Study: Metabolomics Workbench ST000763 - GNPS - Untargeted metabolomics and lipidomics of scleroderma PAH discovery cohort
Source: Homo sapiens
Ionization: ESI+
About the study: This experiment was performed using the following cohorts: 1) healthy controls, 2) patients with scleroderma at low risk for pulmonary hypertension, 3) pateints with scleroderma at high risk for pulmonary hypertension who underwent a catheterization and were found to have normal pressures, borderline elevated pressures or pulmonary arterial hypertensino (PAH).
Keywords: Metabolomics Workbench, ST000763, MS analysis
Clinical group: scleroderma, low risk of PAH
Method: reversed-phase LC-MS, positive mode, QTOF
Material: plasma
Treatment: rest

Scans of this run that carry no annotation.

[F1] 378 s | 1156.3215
184.0708 -- 1, 478.3339 -- 1, 502.3288 -- 2, 575.5190 -- 1, 649.4429 -- 1
758.5660 -- 8, 759.5709 -- 13, 760.5736 -- 8, 761.5904 -- 2, 762.5774 -- 1
777.5400 -- 3, 781.5406 -- 1, 1028.1919 -- 2, 1156.3209 -- 100

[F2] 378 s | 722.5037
117.0700 -- 6, 121.0960 -- 2, 129.0569 -- 6, 147.1224 -- 3, 183.1121 -- 4
184.0730 -- 39, 185.0771 -- 21, 186.0701 -- 9, 266.2838 -- 6, 284.2980 -- 2
359.2589 -- 100, 361.2716 -- 5, 362.2537 -- 6, 364.2643 -- 42, 387.2907 -- 2
387.3073 -- 4, 438.2985 -- 4, 482.2592 -- 13, 581.4724 -- 5, 581.5031 -- 23
599.4846 -- 5, 704.5081 -- 6

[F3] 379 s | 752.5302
579.5344 -- 11, 580.5380 -- 100

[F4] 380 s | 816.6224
184.0725 -- 19, 675.5367 -- 2, 758.5715 -- 100, 781.5609 -- 3, 808.5869 -- 3

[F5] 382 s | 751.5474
184.0739 -- 3, 253.2488 -- 2, 327.2905 -- 3, 360.2606 -- 2, 361.2721 -- 3
362.2765 -- 3, 391.2819 -- 3, 579.5336 -- 100, 609.5308 -- 3, 610.5242 -- 18
751.5436 -- 89

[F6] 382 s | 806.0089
146.9811 -- 2, 184.0727 -- 86, 185.0737 -- 4, 504.3388 -- 2, 601.5171 -- 7
622.4896 -- 6, 623.4966 -- 23, 746.4967 -- 2, 747.4991 -- 26, 747.5999 -- 4
780.5475 -- 2, 781.5638 -- 3, 784.5867 -- 51, 785.5880 -- 100, 786.5921 -- 34
803.9969 -- 5

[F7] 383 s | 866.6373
184.0721 -- 12, 626.5256 -- 2, 783.5785 -- 2, 808.5837 -- 100, 866.6304 -- 22

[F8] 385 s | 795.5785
184.0732 -- 21, 502.3248 -- 2, 579.5346 -- 66, 606.5532 -- 12, 623.5035 -- 12
626.5184 -- 2, 654.5558 -- 8, 747.4907 -- 14, 778.5560 -- 10, 782.5605 -- 2
784.5842 -- 100, 785.6005 -- 3, 786.5989 -- 3, 787.5908 -- 2, 795.5757 -- 97

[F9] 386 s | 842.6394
184.0730 -- 12, 784.5844 -- 100, 842.6354 -- 22

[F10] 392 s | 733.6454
124.9998 -- 2, 184.0731 -- 100, 185.0761 -- 38, 186.0776 -- 15, 715.6014 -- 6
731.2646 -- 2

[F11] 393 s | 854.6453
184.0726 -- 15, 767.5798 -- 12, 796.5823 -- 100

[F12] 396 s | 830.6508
184.0734 -- 15, 647.5019 -- 5, 743.5825 -- 8, 771.4944 -- 6, 772.5850 -- 100

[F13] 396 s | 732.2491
184.0734 -- 100, 185.0753 -- 11, 713.5992 -- 2, 714.6100 -- 4, 730.2606 -- 3

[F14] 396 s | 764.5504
184.0731 -- 3, 185.0782 -- 1, 340.2859 -- 1, 559.5097 -- 1, 579.5364 -- 46
581.4908 -- 2, 623.5043 -- 2, 705.4827 -- 14, 756.5734 -- 1, 764.5588 -- 100

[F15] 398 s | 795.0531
124.9999 -- 4, 184.0729 -- 100, 185.0750 -- 3, 760.5912 -- 2, 761.5908 -- 4

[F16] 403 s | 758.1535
125.0001 -- 3, 184.0738 -- 100

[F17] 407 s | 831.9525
86.0976 -- 3, 146.9796 -- 3, 166.0667 -- 3, 184.0730 -- 100, 185.0774 -- 9
186.0763 -- 7, 522.3700 -- 2, 627.5459 -- 6, 648.5715 -- 24, 649.5142 -- 26
744.5818 -- 11, 748.5818 -- 4, 758.5972 -- 3, 772.5278 -- 4, 772.5635 -- 22
773.5095 -- 27, 773.5892 -- 10, 786.5970 -- 17, 810.5987 -- 90, 810.6503 -- 5
811.6046 -- 100, 812.5762 -- 10, 812.6143 -- 25, 813.6607 -- 4, 820.6386 -- 4

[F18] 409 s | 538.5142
236.2374 -- 15, 252.2660 -- 4, 254.2500 -- 3, 264.2690 -- 69, 282.2791 -- 8
327.9596 -- 2, 490.5099 -- 3, 502.5037 -- 12, 505.1129 -- 3, 520.5114 -- 100
538.5217 -- 20

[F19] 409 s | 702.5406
184.0707 -- 9, 337.2738 -- 6, 338.2816 -- 4, 561.5283 -- 100

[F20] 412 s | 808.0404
184.0725 -- 49, 185.0773 -- 6, 625.5183 -- 11, 651.5237 -- 3, 749.5118 -- 13
786.6005 -- 60, 787.6016 -- 100, 788.6056 -- 41, 808.0431 -- 3

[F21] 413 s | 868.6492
184.0734 -- 10, 627.5346 -- 2, 628.5358 -- 8, 683.5964 -- 2, 769.5557 -- 6
810.5973 -- 100, 868.6510 -- 18

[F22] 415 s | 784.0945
124.9980 -- 3, 184.0735 -- 100, 185.0771 -- 7, 780.5682 -- 5

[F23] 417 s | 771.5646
125.0002 -- 3, 184.0733 -- 100, 185.0771 -- 3, 342.3093 -- 4, 343.3091 -- 4
628.5392 -- 19, 629.5421 -- 16, 630.5450 -- 78, 753.6245 -- 3

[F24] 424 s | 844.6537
184.0736 -- 20, 659.6039 -- 2, 786.6019 -- 100

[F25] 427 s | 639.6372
88.1132 -- 25, 252.2666 -- 7, 264.2707 -- 38, 270.2803 -- 4, 282.2865 -- 4
504.5178 -- 4, 516.5128 -- 14, 534.5259 -- 96, 540.5078 -- 2, 540.5261 -- 9
552.5388 -- 32, 622.3267 -- 10, 622.4144 -- 6, 639.6413 -- 100

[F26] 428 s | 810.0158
125.0029 -- 3, 146.9860 -- 14, 184.0741 -- 100, 185.0752 -- 16, 604.5250 -- 9
604.5510 -- 2, 625.5117 -- 23, 626.5250 -- 45, 749.5541 -- 8, 750.4846 -- 10
750.5070 -- 25, 750.5405 -- 46, 759.6441 -- 10, 782.6328 -- 3, 785.6503 -- 5
807.6414 -- 13

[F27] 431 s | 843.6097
184.0732 -- 24, 660.5380 -- 3, 760.5846 -- 3, 760.6352 -- 3, 784.5350 -- 11
785.6520 -- 100, 843.6133 -- 79

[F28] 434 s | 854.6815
184.0726 -- 13, 796.6193 -- 100, 854.6711 -- 20

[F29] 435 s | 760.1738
124.9994 -- 3, 184.0731 -- 100, 185.0757 -- 4, 741.6255 -- 3, 742.6140 -- 2

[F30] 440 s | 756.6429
184.0734 -- 6, 236.2375 -- 17, 264.2683 -- 8, 338.2765 -- 3, 558.5607 -- 13
560.5787 -- 3, 576.5712 -- 43, 594.5809 -- 6, 613.5563 -- 4, 614.5596 -- 6
615.5601 -- 57, 738.6248 -- 100

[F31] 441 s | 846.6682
184.0733 -- 12, 788.6161 -- 100, 846.6589 -- 29

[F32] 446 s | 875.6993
184.0734 -- 17, 788.6154 -- 100, 816.6349 -- 4, 817.6465 -- 24

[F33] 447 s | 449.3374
59.0632 -- 49, 162.9459 -- 11, 166.0754 -- 4, 222.0210 -- 7, 250.2459 -- 6
250.2586 -- 3, 307.2000 -- 3, 350.3443 -- 9, 366.2186 -- 3, 404.3223 -- 3
410.3073 -- 13, 419.3143 -- 100, 419.8081 -- 7, 449.3364 -- 59

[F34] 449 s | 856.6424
184.0732 -- 12, 613.5716 -- 1, 673.5169 -- 1, 796.6410 -- 7, 797.5120 -- 1
798.6354 -- 38, 853.8969 -- 1, 856.6429 -- 100

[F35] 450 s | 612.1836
73.0481 -- 1, 147.0667 -- 1, 221.0818 -- 4, 222.0866 -- 2, 223.0841 -- 4
266.9986 -- 3, 267.9974 -- 1, 268.9948 -- 4, 281.0368 -- 1, 281.0490 -- 2
282.0467 -- 1, 282.0604 -- 1, 283.0513 -- 3, 311.2596 -- 2, 312.2513 -- 1
313.2699 -- 2, 314.2835 -- 3, 315.2889 -- 1, 337.2711 -- 1, 338.2764 -- 3
339.2856 -- 4, 340.2943 -- 3, 341.2860 -- 2, 355.0706 -- 9, 356.0728 -- 6
357.0662 -- 24, 371.0927 -- 1, 402.9743 -- 3, 415.0317 -- 1, 417.0417 -- 3
491.0495 -- 1, 576.4864 -- 1, 576.5001 -- 4, 577.5071 -- 8, 577.5317 -- 2
612.1817 -- 100

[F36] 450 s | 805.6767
143.1543 -- 12, 146.9826 -- 1, 184.0735 -- 15, 185.0770 -- 1, 387.2888 -- 1
388.2924 -- 1, 418.3118 -- 1, 419.3172 -- 1, 598.5970 -- 1, 622.4846 -- 1
622.6003 -- 1, 664.5837 -- 1, 736.5522 -- 1, 737.5649 -- 1, 746.5060 -- 1
746.6071 -- 3, 747.6096 -- 4, 773.6628 -- 1, 774.6608 -- 1, 776.0905 -- 1
777.5381 -- 1, 789.6203 -- 1, 795.6367 -- 3, 796.6326 -- 2, 796.6614 -- 1
799.6791 -- 1, 800.6877 -- 1, 805.6759 -- 100

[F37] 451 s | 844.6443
184.0726 -- 13, 639.5663 -- 2, 661.5500 -- 6, 664.6248 -- 3, 682.6378 -- 4
785.5461 -- 32, 786.5997 -- 100, 788.5991 -- 2

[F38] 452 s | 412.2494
83.0839 -- 4, 88.1144 -- 3, 100.1121 -- 100, 412.2511 -- 81

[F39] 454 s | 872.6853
184.0724 -- 16, 309.2813 -- 5, 814.6326 -- 100

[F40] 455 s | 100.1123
53.0426 -- 5, 55.0577 -- 100, 83.0875 -- 82, 100.1141 -- 80
